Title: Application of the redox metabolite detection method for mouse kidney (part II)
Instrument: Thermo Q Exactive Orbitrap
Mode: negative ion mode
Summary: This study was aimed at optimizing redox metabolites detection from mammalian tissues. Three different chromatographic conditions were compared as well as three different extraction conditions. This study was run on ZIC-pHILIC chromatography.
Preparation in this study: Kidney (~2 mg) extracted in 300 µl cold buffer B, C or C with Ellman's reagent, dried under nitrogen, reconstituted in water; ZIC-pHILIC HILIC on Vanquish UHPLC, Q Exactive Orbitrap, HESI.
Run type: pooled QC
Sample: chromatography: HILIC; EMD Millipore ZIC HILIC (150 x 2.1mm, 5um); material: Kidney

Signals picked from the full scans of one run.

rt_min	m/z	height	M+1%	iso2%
4.53	460.901	1.1e5	-	-
4.53	254.221	1.1e5	-	-
4.53	230.019	1.1e5	-	-
4.53	95.014	9.5e4	-	-
4.53	443.970	8.1e4	-	-
4.55	91.022	5.3e5	-	-
4.55	170.020	2.8e5	-	-
4.55	207.045	2.3e5	-	-
4.55	117.056	1.9e5	-	-
4.55	794.560	1.7e5	-	-
4.55	395.008	1.6e5	-	-
4.55	232.986	1.3e5	-	-
4.55	394.916	1.3e5	-	-
4.55	96.970	1.2e5	-	-
4.55	84.332	1.1e5	-	-
4.55	133.051	1.0e5	-	-
4.57	135.945	7.3e5	-	-
4.57	174.077	2.0e5	-	-
4.57	257.963	1.7e5	-	-
4.57	169.001	1.6e5	-	-
4.57	143.071	1.4e5	-	-
4.57	144.067	1.0e5	-	-
4.60	121.030	5.8e5	-	-
4.60	425.989	3.5e5	-	-
4.60	255.032	1.4e5	-	-
4.60	562.994	1.3e5	-	-
4.60	236.005	1.2e5	-	-
4.60	84.331	9.8e4	-	-
4.60	185.082	8.2e4	-	-
4.62	158.998	3.2e5	-	-
4.62	146.054	1.5e5	-	-
4.62	202.072	1.2e5	-	-
4.62	287.923	8.8e4	-	-
4.62	183.988	8.2e4	-	-
4.62	242.221	7.8e4	-	-
4.65	139.989	6.5e5	-	-
4.65	760.969	5.9e5	34	-
4.65	123.015	5.0e5	-	-
4.65	154.985	4.4e5	-	-
4.65	319.003	3.7e5	-	-
4.65	217.020	3.7e5	-	-
4.65	586.994	2.9e5	-	-
4.65	365.992	2.8e5	-	-
4.65	126.986	2.6e5	-	-
4.65	458.903	2.0e5	-	-
4.65	229.959	2.0e5	-	-
4.65	215.068	1.6e5	-	-
4.65	165.997	1.6e5	-	-
4.65	555.022	1.5e5	-	-
4.65	228.951	1.4e5	-	-
4.65	95.014	1.3e5	-	-
4.65	232.986	1.2e5	-	-
4.65	258.062	1.1e5	-	-
4.65	278.012	1.1e5	-	-
4.65	190.072	9.5e4	-	-
4.65	426.992	8.4e4	-	-
4.67	166.018	9.9e5	-	-
4.67	180.993	5.6e5	-	-
4.67	248.023	4.5e5	-	-
4.67	196.041	2.7e5	-	-
4.67	187.109	1.9e5	-	-
4.67	530.018	1.5e5	-	-
4.67	180.016	1.2e5	-	-
4.67	290.013	1.1e5	-	-
4.67	107.934	9.0e4	-	-
4.69	293.176	6.3e5	-	-
4.70	726.997	9.3e5	38	-
4.70	414.097	7.7e5	22	-
4.70	277.009	5.3e5	-	-
4.70	181.051	5.1e5	-	-
4.70	364.999	4.3e5	-	-
4.70	384.975	3.4e5	-	-
4.70	561.991	3.0e5	-	-
4.70	780.953	1.5e5	-	-
4.70	171.066	9.8e4	-	-
4.72	166.054	5.7e5	-	-
4.72	269.039	3.4e5	-	-
4.72	410.150	2.3e5	-	-
4.72	186.041	1.9e5	-	-
4.72	179.989	1.3e5	-	-
4.72	400.950	1.1e5	-	-
4.72	584.359	8.4e4	-	-
4.72	431.588	8.0e4	-	-
4.75	153.992	4.0e5	-	-
4.75	202.036	2.5e5	-	-
4.75	246.019	1.8e5	-	-
4.75	277.018	1.5e5	-	-
4.75	168.003	1.3e5	-	-
4.75	138.942	1.1e5	-	-
4.75	231.012	1.1e5	-	-
4.75	133.014	1.1e5	-	-
4.75	102.056	1.1e5	-	-
4.75	114.020	1.0e5	-	-
4.75	394.758	8.7e4	-	-
4.75	459.327	8.1e4	-	-
4.77	112.052	9.3e5	-	-
4.77	115.004	3.6e5	-	-
4.77	416.093	2.6e5	-	-
4.77	182.995	1.4e5	-	-
4.77	247.011	9.0e4	-	-
4.77	154.015	8.5e4	-	-
4.79	299.035	4.8e5	-	-
4.79	129.092	2.9e5	-	-
4.79	608.066	1.4e5	-	-
4.79	410.088	1.4e5	-	-
4.79	96.985	1.3e5	-	-
4.79	144.067	1.1e5	-	-
4.79	171.988	1.1e5	-	-
4.79	483.898	1.0e5	-	-
4.79	232.993	9.9e4	-	-
4.79	254.221	9.6e4	-	-
4.79	236.024	8.9e4	-	-
4.79	337.151	8.2e4	-	-
4.79	262.983	7.9e4	-	-
4.82	168.082	2.8e5	-	-
4.82	196.029	2.4e5	-	-
4.82	112.017	1.6e5	-	-
4.82	169.000	1.4e5	-	-
4.82	83.014	1.4e5	-	-
4.82	728.997	1.3e5	-	-
4.84	607.063	5.5e5	-	-
4.84	336.021	2.9e5	-	-
4.84	151.040	2.7e5	-	-
4.84	177.092	2.5e5	-	-
4.84	168.008	2.5e5	-	-
4.84	305.037	2.4e5	-	-
4.84	105.936	2.1e5	-	-
4.84	309.034	1.7e5	-	-
4.84	72.970	1.6e5	-	-
4.84	159.985	1.5e5	-	-
4.84	394.923	1.3e5	-	-
4.84	269.067	1.2e5	-	-
4.84	105.019	9.9e4	-	-
4.84	244.986	9.1e4	-	-
4.84	394.758	7.9e4	-	-
4.87	133.051	1.0e5	-	-
4.89	96.978	4.1e5	-	-
4.89	111.016	2.2e5	-	-
4.89	147.045	2.0e5	-	-
4.89	411.124	1.4e5	-	-
4.89	368.009	1.0e5	-	-
4.89	494.890	8.1e4	-	-
4.91	488.135	1.4e5	-	-
4.92	104.043	2.5e5	-	-
4.92	281.036	1.1e5	-	-
4.92	158.046	1.0e5	-	-
4.94	321.011	9.5e4	-	-
4.94	413.084	6.2e5	-	-
4.94	281.018	4.2e5	14	-
4.94	178.018	2.8e5	-	-
4.94	509.114	1.7e5	-	-
4.94	171.103	1.7e5	-	-
4.94	235.121	1.4e5	-	-
4.94	239.140	1.3e5	-	-
4.94	244.029	1.3e5	-	-
4.94	661.019	1.1e5	-	-
4.94	213.186	9.7e4	-	-
4.94	263.023	9.5e4	-	-
4.94	87.885	7.9e4	-	-
4.97	487.132	8.1e5	-	-
4.97	245.078	2.8e5	-	-
4.97	495.118	2.8e5	-	-
4.97	327.045	1.7e5	-	-
4.97	143.071	1.2e5	-	-
4.97	110.025	1.2e5	-	-
4.97	494.121	1.1e5	-	-
4.97	352.971	1.1e5	-	-
4.97	297.883	1.0e5	-	-
4.97	431.588	8.7e4	-	-
4.98	225.034	8.2e4	-	-
4.99	279.039	3.3e5	-	-
4.99	336.073	3.0e5	-	-
4.99	112.017	2.5e5	-	-
4.99	408.142	2.2e5	27	-
4.99	266.048	2.2e5	-	-
4.99	144.976	2.1e5	-	-
4.99	98.025	1.8e5	-	-
4.99	205.160	1.6e5	-	-
4.99	295.885	1.6e5	-	-
4.99	267.233	1.5e5	-	-
4.99	467.052	1.4e5	34	-
4.99	372.958	1.0e5	-	-
4.99	185.155	9.9e4	-	-
4.99	182.995	9.3e4	-	-
4.99	647.023	9.2e4	-	-
4.99	107.934	9.0e4	-	-
4.99	563.039	8.5e4	-	-
4.99	442.079	7.8e4	-	-
4.99	596.015	7.8e4	-	-
5.01	171.139	4.6e5	-	-
5.01	122.968	2.4e5	-	-
5.01	425.014	1.4e5	-	-
5.01	299.020	1.0e5	-	-
5.01	171.988	1.0e5	-	-
5.01	182.010	9.9e4	-	-
5.01	300.038	9.8e4	-	-
5.01	170.010	9.2e4	-	-
5.01	297.047	7.7e4	-	-
5.04	443.108	3.9e5	15	-
5.04	443.075	3.0e5	-	-
